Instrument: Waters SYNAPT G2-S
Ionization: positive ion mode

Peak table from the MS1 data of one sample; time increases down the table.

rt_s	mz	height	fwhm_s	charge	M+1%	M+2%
511	445.033	5.1e2	5	-	-	-
511	551.034	4.0e2	1	-	-	-
511	664.024	3.6e2	2	-	-	-
511	606.030	6.6e2	2	-	-	-
511	710.031	4.2e2	4	-	-	-
511	603.036	7.0e2	4	-	-	-
512	150.105	5.0e2	6	-	-	-
512	1198.022	3.6e2	2	-	-	-
513	716.031	3.7e2	1	-	-	-
513	1032.034	3.5e2	1	-	-	-
514	1196.030	5.4e2	3	-	-	-
515	660.034	6.3e2	3	-	-	-
516	606.028	4.4e2	2	-	-	-
516	608.026	4.8e2	1	-	-	-
516	1194.019	5.2e2	1	-	-	-
517	500.029	4.6e2	4	-	-	-
518	608.028	5.1e2	4	-	-	-
518	656.035	3.5e2	3	-	-	-
518	1192.039	4.6e2	2	-	-	-
519	712.032	7.2e2	2	-	-	-
519	662.026	7.0e2	3	-	-	-
520	389.037	3.8e2	2	-	-	-
520	717.014	4.4e2	2	-	-	-
521	606.029	5.6e2	2	-	-	-
521	552.035	6.0e2	2	-	-	-
522	604.033	4.0e2	2	-	-	-
522	450.024	6.4e2	3	-	-	-
522	716.024	5.6e2	3	-	-	-
522	472.532	4.1e2	3	-	-	-
523	658.033	6.8e2	9	-	-	-
524	1196.025	5.1e2	2	-	-	-
524	1194.015	4.1e2	1	-	-	-
524	470.537	3.8e2	1	-	-	-
524	1194.031	4.9e2	8	-	-	-
525	662.025	5.2e2	2	-	-	-
525	609.032	5.2e2	2	-	-	-
525	709.035	4.4e2	2	-	-	-
525	611.023	3.9e2	1	-	-	-
525	554.028	7.4e2	7	-	-	-
525	658.025	6.2e2	1	1	25	-
525	500.025	3.6e2	4	-	-	-
526	1192.029	4.4e2	4	-	-	-
526	551.033	4.2e2	4	-	-	-
526	556.025	4.0e2	2	-	-	-
526	340.030	7.3e2	5	-	-	-
527	495.041	6.1e2	1	-	-	-
527	606.034	4.4e2	3	-	-	-
528	447.030	5.0e2	5	-	-	-
529	503.028	5.4e2	3	-	-	-
529	711.021	4.4e2	3	-	-	-
529	609.031	4.4e2	3	-	-	-
529	393.032	5.7e2	4	-	-	-
529	445.033	5.2e2	3	-	-	-
529	472.531	5.6e2	1	-	-	-
529	389.038	4.1e2	6	-	-	-
530	606.028	5.6e2	1	-	-	-
530	603.041	4.1e2	2	-	-	-
530	608.027	3.7e2	5	-	-	-
530	660.026	6.0e2	1	-	-	-
530	1192.019	4.2e2	2	-	-	-
530	395.026	4.0e2	2	-	-	-
531	1198.014	4.2e2	1	-	-	-
532	710.032	4.3e2	1	-	-	-
533	716.023	4.9e2	4	-	-	-
533	500.029	4.8e2	4	-	-	-
533	473.529	4.0e2	4	-	-	-
533	606.027	4.8e2	3	-	-	-
533	340.032	3.6e2	1	-	-	-
534	608.031	3.5e2	1	-	-	-
534	471.533	5.0e2	3	-	-	-
534	611.023	3.8e2	6	-	-	-
534	717.022	6.3e2	4	-	-	-
534	1196.025	5.0e2	5	-	-	-
535	606.033	6.4e2	3	-	-	-
535	661.025	3.8e2	1	-	-	-
535	658.031	6.3e2	2	1	65	-
535	608.024	4.7e2	2	-	-	-
535	554.030	7.4e2	3	-	-	-
536	550.035	5.2e2	4	-	-	-
536	662.026	4.9e2	3	-	-	-
536	660.023	5.1e2	1	-	-	-
537	1196.028	5.1e2	2	1	41	-
538	554.028	6.7e2	8	-	-	-
538	472.530	4.9e2	2	-	-	-
538	664.025	3.6e2	1	-	-	-
539	1194.035	3.6e2	2	1	28	-
541	662.029	4.0e2	3	-	-	-
542	498.032	3.6e2	4	-	-	-
542	471.533	5.5e2	3	-	-	-
542	551.032	3.6e2	12	-	-	-
543	450.024	6.2e2	12	-	-	-
543	716.023	6.2e2	7	1	68	29
543	505.021	4.3e2	3	-	-	-
544	609.032	4.4e2	2	-	-	-
544	445.034	3.7e2	5	-	-	-
544	660.033	5.8e2	2	-	-	-
544	556.027	3.7e2	5	-	-	-
544	342.026	3.7e2	5	-	-	-
544	395.027	4.7e2	6	-	-	-
545	495.045	4.1e2	1	-	-	-
545	472.529	5.2e2	1	-	-	-
545	554.029	6.4e2	5	1	21	-
546	1198.025	3.7e2	3	-	-	-
546	710.037	4.8e2	3	-	-	-
546	445.029	5.5e2	1	-	-	-
547	716.023	4.3e2	4	-	-	-
547	658.033	7.0e2	3	1	40	-
548	606.028	6.2e2	2	-	-	-
548	1194.028	4.7e2	1	-	-	-
549	662.026	5.9e2	9	-	-	-
550	709.036	4.0e2	4	1	35	-
550	498.031	3.6e2	2	-	-	-
550	608.026	3.6e2	2	-	-	-
551	552.036	4.1e2	1	-	-	-
552	709.032	3.7e2	1	-	-	-
552	660.033	6.0e2	1	-	-	-
552	1192.026	3.8e2	1	-	-	-
553	336.033	4.5e2	4	-	-	-
553	445.032	4.5e2	10	-	-	-
553	709.035	3.6e2	4	-	-	-
555	472.529	4.3e2	3	-	-	-
555	500.029	5.1e2	1	-	-	-
556	391.034	7.1e2	8	-	-	-
556	656.033	3.6e2	1	-	-	-
557	606.031	5.7e2	2	-	-	-
558	447.029	6.1e2	3	-	-	-
558	556.024	5.1e2	1	-	-	-
558	553.029	4.6e2	6	-	-	-
558	603.034	6.5e2	2	1	55	-
559	662.029	3.6e2	2	-	-	-
559	1196.026	5.8e2	5	-	-	-
559	1192.040	4.6e2	2	-	-	-
559	550.035	4.9e2	2	-	-	-
560	717.021	5.9e2	2	-	-	-
560	472.531	4.0e2	4	-	-	-
560	505.022	3.6e2	4	-	-	-
560	1194.026	5.9e2	3	-	-	-
560	603.038	4.9e2	2	-	-	-
561	662.030	5.1e2	1	-	-	-
561	712.025	5.9e2	1	-	-	-
561	709.036	3.6e2	1	-	-	-
562	611.027	3.6e2	2	-	-	-
562	447.031	5.0e2	1	-	-	-
563	709.033	4.1e2	1	-	-	-
563	1198.024	3.8e2	7	-	-	-
563	656.035	3.6e2	4	-	-	-
563	604.033	3.6e2	2	-	-	-
564	389.036	3.9e2	3	-	-	-
565	1194.032	5.3e2	3	-	-	-
565	1190.032	3.7e2	2	-	-	-
565	336.036	4.3e2	5	-	-	-
565	662.027	5.0e2	7	-	-	-
565	712.037	4.6e2	2	-	-	-
565	603.035	6.2e2	7	-	-	-
565	1192.029	4.4e2	5	-	-	-
565	472.532	4.3e2	3	-	-	-
566	150.105	4.9e2	4	-	-	-
566	550.039	4.2e2	1	-	-	-
566	662.021	4.5e2	3	-	-	-
568	1190.036	4.0e2	6	-	-	-
569	340.032	4.9e2	8	-	-	-
569	473.530	4.0e2	2	-	-	-
569	505.023	5.2e2	2	-	-	-
569	658.032	7.3e2	6	-	-	-
571	554.024	4.8e2	2	-	-	-
571	395.027	4.8e2	2	-	-	-
571	1194.023	4.3e2	3	-	-	-
572	608.027	3.8e2	2	-	-	-
572	717.023	4.7e2	4	-	-	-
573	500.027	3.8e2	3	-	-	-
573	1194.037	4.6e2	2	-	-	-
573	342.026	3.7e2	2	-	-	-
574	662.027	6.6e2	1	-	-	-
574	395.030	4.5e2	2	-	-	-
574	608.030	4.2e2	2	-	-	-
574	550.031	3.7e2	2	-	-	-
575	445.035	4.1e2	1	-	-	-
575	551.032	3.6e2	2	-	-	-
575	550.036	4.2e2	2	-	-	-
575	710.034	3.6e2	3	-	-	-
576	473.531	4.0e2	1	-	-	-
576	603.042	3.7e2	2	-	-	-
578	656.035	4.3e2	2	-	-	-
578	1192.028	3.7e2	7	-	-	-
578	606.032	5.5e2	4	-	-	-
581	1196.036	4.4e2	3	-	-	-
581	603.036	6.1e2	4	-	-	-
581	1192.037	4.4e2	4	-	-	-
582	471.533	6.0e2	1	-	-	-
582	717.021	5.6e2	2	-	-	-
582	717.028	5.2e2	1	-	-	-
582	500.029	4.6e2	1	-	-	-
583	389.037	4.3e2	2	-	-	-
583	716.029	4.2e2	2	-	-	-
583	553.028	3.8e2	1	-	-	-
583	393.031	7.2e2	6	-	-	-
583	1194.027	4.7e2	3	1	32	-
583	553.032	4.1e2	3	-	-	-
583	336.034	3.8e2	2	-	-	-
584	550.033	4.5e2	1	-	-	-
584	1033.028	4.2e2	1	-	-	-
584	714.036	5.2e2	2	-	-	-
585	505.021	3.7e2	2	-	-	-
585	447.029	4.6e2	2	-	-	-
585	656.036	4.5e2	1	-	-	-
585	608.028	5.2e2	2	-	-	-
585	336.037	5.2e2	4	-	-	-
585	710.037	4.7e2	2	-	-	-
585	472.529	3.5e2	2	-	-	-
586	716.024	5.6e2	2	-	-	-
586	498.033	3.9e2	5	-	-	-
587	709.034	4.4e2	3	-	-	-
588	551.034	3.7e2	4	-	-	-
588	1196.027	4.2e2	2	-	-	-
588	473.531	3.6e2	3	-	-	-
588	395.027	3.7e2	5	-	-	-
588	150.105	4.5e2	1	-	-	-
589	710.033	4.1e2	4	-	-	-
590	556.028	4.6e2	6	-	-	-
590	717.028	4.3e2	2	-	-	-
591	442.040	5.1e2	3	-	-	-
591	1194.031	4.7e2	2	-	-	-
591	603.039	6.6e2	1	-	-	-
591	1192.026	4.0e2	3	-	-	-
591	717.022	7.0e2	3	1	21	26
591	150.105	4.7e2	6	-	-	-
591	1196.019	4.2e2	3	-	-	-
591	656.039	3.7e2	2	-	-	-
591	495.038	7.2e2	6	-	-	-
591	606.030	5.4e2	12	-	-	-
591	550.035	4.6e2	4	-	-	-
592	1196.028	4.9e2	2	-	-	-
592	1198.024	4.6e2	3	-	-	-
592	472.529	3.9e2	5	-	-	-
592	712.031	7.3e2	5	-	-	-
592	447.028	5.1e2	3	-	-	-
593	662.027	5.7e2	9	1	22	-
593	658.040	3.9e2	3	-	-	-
593	450.025	6.3e2	5	-	-	-
593	606.029	5.1e2	4	-	-	-
593	471.534	4.9e2	2	-	-	-
595	660.020	4.1e2	3	-	-	-
595	662.029	3.7e2	1	-	-	-
595	498.032	3.6e2	1	-	-	-
596	442.031	4.1e2	2	-	-	-
597	472.533	3.9e2	2	-	-	-
597	714.027	6.8e2	4	-	-	-
597	340.029	5.2e2	2	-	-	-
597	498.034	4.1e2	2	-	-	-
597	445.033	5.1e2	1	-	-	-
597	98.971	3.8e2	2	-	-	-
598	660.029	5.0e2	5	-	-	-
598	662.023	5.0e2	4	-	-	-
598	609.032	4.4e2	2	-	-	-
599	1196.034	4.8e2	2	-	-	-
600	1196.023	4.8e2	6	-	-	-
600	1198.019	3.8e2	2	-	-	-
600	606.032	5.8e2	2	-	-	-
600	605.034	6.7e2	1	-	-	-
602	604.034	4.0e2	2	-	-	-
602	710.032	4.7e2	2	-	-	-
603	714.035	5.5e2	1	-	-	-
603	662.026	5.5e2	5	-	-	-
604	714.027	7.0e2	3	-	-	-
604	660.034	5.7e2	1	-	-	-
604	338.035	5.3e2	2	-	-	-
606	500.029	3.6e2	6	-	-	-
608	714.032	6.9e2	3	-	-	-
608	1194.026	5.4e2	6	-	-	-
608	447.030	4.6e2	2	-	-	-
608	709.034	4.7e2	4	-	-	-
609	660.026	7.1e2	6	-	-	-
609	606.029	5.6e2	1	-	-	-
609	550.034	4.3e2	4	-	-	-
609	1196.023	4.3e2	2	-	-	-
609	336.036	4.7e2	15	-	-	-
609	1198.014	3.7e2	3	-	-	-
610	391.033	6.9e2	8	-	-	-
610	603.035	6.9e2	4	-	-	-
610	608.025	4.1e2	2	-	-	-
610	556.022	3.8e2	2	-	-	-
611	609.026	7.4e2	18	1	25	-
611	606.032	4.2e2	3	-	-	-
611	505.026	3.6e2	2	-	-	-
611	709.034	4.1e2	2	-	-	-
611	500.030	3.9e2	3	-	-	-
612	505.021	4.3e2	3	-	-	-
612	445.032	4.9e2	4	-	-	-
612	658.038	5.2e2	5	-	-	-
612	498.034	3.6e2	3	-	-	-
613	717.022	5.6e2	2	-	-	-
613	552.032	7.2e2	4	-	-	-
613	550.034	4.9e2	3	-	-	-
614	472.531	5.5e2	2	-	-	-
614	709.035	4.2e2	2	1	71	-
614	450.030	3.9e2	2	-	-	-
614	1196.026	4.0e2	1	-	-	-
614	393.034	5.1e2	1	-	-	-
614	716.025	4.9e2	5	-	-	-
614	336.034	4.3e2	2	-	-	-
614	604.034	4.2e2	2	-	-	-
615	554.029	6.3e2	9	-	-	-
616	391.036	4.9e2	2	-	-	-
616	550.040	4.0e2	2	-	-	-
616	150.105	5.4e2	1	-	-	-
616	1196.030	4.7e2	3	-	-	-
616	656.035	4.0e2	8	-	-	-
616	662.032	3.7e2	2	-	-	-
616	1192.027	3.8e2	2	-	-	-
616	450.024	6.2e2	5	-	-	-
616	445.036	4.0e2	3	-	-	-
616	1192.038	3.9e2	2	-	-	-
617	553.031	4.4e2	1	-	-	-
617	717.025	4.3e2	2	-	-	-
617	604.034	5.1e2	4	-	-	-
618	495.034	6.4e2	1	-	-	-
618	715.031	6.0e2	1	-	-	-
618	395.026	4.2e2	1	-	-	-
618	608.027	3.8e2	6	-	-	-
618	550.037	4.0e2	1	-	-	-
618	150.105	4.9e2	1	-	-	-
618	1192.025	4.8e2	5	-	-	-
619	1198.027	4.3e2	4	-	-	-
621	340.030	6.6e2	17	-	-	-
621	714.038	3.6e2	4	-	-	-
621	658.036	6.3e2	2	-	-	-
621	389.036	3.6e2	1	-	-	-
622	1198.013	4.0e2	1	-	-	-
623	550.039	3.6e2	3	-	-	-
624	660.028	6.3e2	2	-	-	-
624	606.034	4.6e2	2	-	-	-
624	606.027	4.5e2	2	-	-	-
624	445.029	4.0e2	1	-	-	-
624	603.038	4.3e2	1	-	-	-
625	447.029	3.8e2	3	-	-	-
625	662.026	7.1e2	1	-	-	-
625	450.024	6.5e2	2	-	-	-
625	550.034	4.9e2	6	-	-	-
626	445.032	3.9e2	3	-	-	-
626	554.028	5.7e2	3	1	41	-
627	603.037	5.0e2	1	-	-	-
627	709.034	4.7e2	3	-	-	-
628	471.533	4.4e2	2	-	-	-
628	336.035	4.0e2	2	-	-	-
628	450.026	4.2e2	6	-	-	-
628	606.028	4.9e2	1	-	-	-
629	714.032	6.0e2	4	-	-	-
629	710.033	4.5e2	1	-	-	-
629	662.026	7.0e2	2	-	-	-
629	712.034	5.1e2	1	-	-	-
629	150.107	3.6e2	3	-	-	-
630	442.040	6.4e2	4	-	-	-
630	395.027	3.9e2	1	-	-	-
631	505.021	4.2e2	2	-	-	-
631	712.029	7.0e2	2	-	-	-
632	1196.015	4.5e2	4	-	-	-
632	556.027	4.2e2	4	-	-	-
634	712.034	5.3e2	2	-	-	-
634	450.025	6.4e2	10	-	-	-
634	1196.024	4.7e2	10	-	-	-
635	336.039	4.0e2	1	-	-	-
635	660.030	7.3e2	4	-	-	-
635	714.035	6.0e2	3	-	-	-
635	1194.037	4.8e2	4	-	-	-
635	656.035	4.4e2	5	-	-	-
635	447.029	5.2e2	3	-	-	-
636	336.036	5.2e2	3	-	-	-
636	606.029	4.8e2	5	-	-	-
636	395.027	3.8e2	4	-	-	-
636	609.027	7.4e2	2	1	24	-
636	662.022	3.7e2	2	-	-	-
637	554.028	7.0e2	9	-	-	-
637	550.037	5.2e2	2	-	-	-
637	712.034	6.4e2	2	-	-	-
637	717.017	3.6e2	2	-	-	-
638	608.024	6.2e2	1	-	-	-
638	603.035	6.2e2	8	-	-	-
638	606.027	5.0e2	2	-	-	-
638	710.033	3.8e2	1	-	-	-
638	716.024	5.5e2	1	-	-	-
639	709.034	4.4e2	3	-	-	-
639	473.528	4.1e2	2	-	-	-
639	662.022	5.7e2	1	-	-	-
639	611.021	4.2e2	2	-	-	-
640	495.040	7.4e2	1	-	-	-
640	445.031	5.7e2	3	-	-	-
640	550.031	4.4e2	2	-	-	-
640	658.031	6.1e2	10	-	-	-
641	1194.023	5.3e2	4	-	-	-
641	1196.025	4.4e2	1	-	-	-
641	150.105	4.8e2	6	-	-	-
641	608.022	3.9e2	2	-	-	-
641	553.032	5.2e2	1	-	-	-
641	1192.041	3.7e2	2	-	-	-
642	472.530	4.2e2	5	-	-	-
642	717.022	6.0e2	3	-	-	-
642	391.036	5.1e2	1	-	-	-
642	658.033	6.8e2	8	1	19	-
642	498.032	4.1e2	1	-	-	-
643	606.031	5.8e2	7	-	-	-
